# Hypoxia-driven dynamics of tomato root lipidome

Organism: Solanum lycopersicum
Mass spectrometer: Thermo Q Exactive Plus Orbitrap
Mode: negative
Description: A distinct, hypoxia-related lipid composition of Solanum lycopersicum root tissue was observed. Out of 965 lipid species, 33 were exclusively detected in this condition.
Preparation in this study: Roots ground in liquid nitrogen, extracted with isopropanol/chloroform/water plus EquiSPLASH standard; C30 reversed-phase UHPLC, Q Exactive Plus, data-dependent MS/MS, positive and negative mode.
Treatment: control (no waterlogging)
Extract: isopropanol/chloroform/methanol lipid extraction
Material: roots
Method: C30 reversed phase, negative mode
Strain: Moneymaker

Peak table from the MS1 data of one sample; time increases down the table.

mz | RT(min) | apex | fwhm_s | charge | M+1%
159.938 | 8.97 | 9.5e4 | 16 | - | -
158.983 | 8.97 | 9.3e4 | 16 | - | -
100.936 | 8.97 | 8.8e4 | 21 | - | -
100.899 | 8.97 | 7.8e4 | 35 | - | -
260.916 | 8.97 | 7.7e4 | 19 | - | -
240.825 | 8.97 | 7.4e4 | 24 | - | -
206.850 | 8.97 | 5.7e4 | 38 | - | -
135.894 | 8.99 | 3.5e5 | 24 | - | -
101.923 | 8.99 | 2.4e5 | 87 | - | -
283.264 | 8.99 | 2.0e5 | 13 | - | -
158.909 | 8.99 | 1.9e5 | 38 | - | -
329.270 | 8.99 | 1.2e5 | 16 | - | -
170.832 | 8.99 | 8.4e4 | 35 | - | -
100.965 | 8.99 | 7.8e4 | 21 | - | -
194.878 | 8.99 | 7.1e4 | 22 | - | -
212.849 | 8.99 | 7.0e4 | 33 | - | -
193.879 | 8.99 | 7.0e4 | 24 | - | -
196.878 | 8.99 | 6.9e4 | 30 | - | -
643.179 | 9.02 | 2.4e5 | 21 | - | -
100.900 | 9.02 | 7.5e4 | 10 | - | -
168.835 | 9.02 | 6.8e4 | 27 | - | -
209.849 | 9.02 | 6.1e4 | 32 | - | -
102.974 | 9.02 | 5.6e4 | 13 | - | -
183.934 | 9.05 | 8.5e4 | 67 | - | -
629.127 | 9.05 | 6.1e4 | 30 | - | -
527.396 | 9.07 | 3.6e5 | 8 | - | -
112.988 | 9.07 | 1.2e5 | 40 | - | -
158.892 | 9.07 | 7.7e4 | 25 | - | -
150.889 | 9.07 | 7.4e4 | 32 | - | -
621.428 | 9.07 | 6.0e4 | 14 | - | -
593.406 | 9.10 | 1.8e5 | 16 | 1 | 47
137.891 | 9.10 | 1.0e5 | 37 | - | -
134.896 | 9.10 | 6.2e4 | 25 | - | -
172.829 | 9.10 | 6.1e4 | 27 | - | -
157.900 | 9.12 | 2.2e5 | 95 | - | -
158.969 | 9.12 | 1.3e5 | 11 | - | -
115.925 | 9.12 | 9.2e4 | 83 | - | -
100.929 | 9.12 | 6.3e4 | 8 | - | -
619.422 | 9.15 | 5.4e5 | 16 | 1 | 47
624.425 | 9.15 | 1.4e5 | 14 | 1 | 42
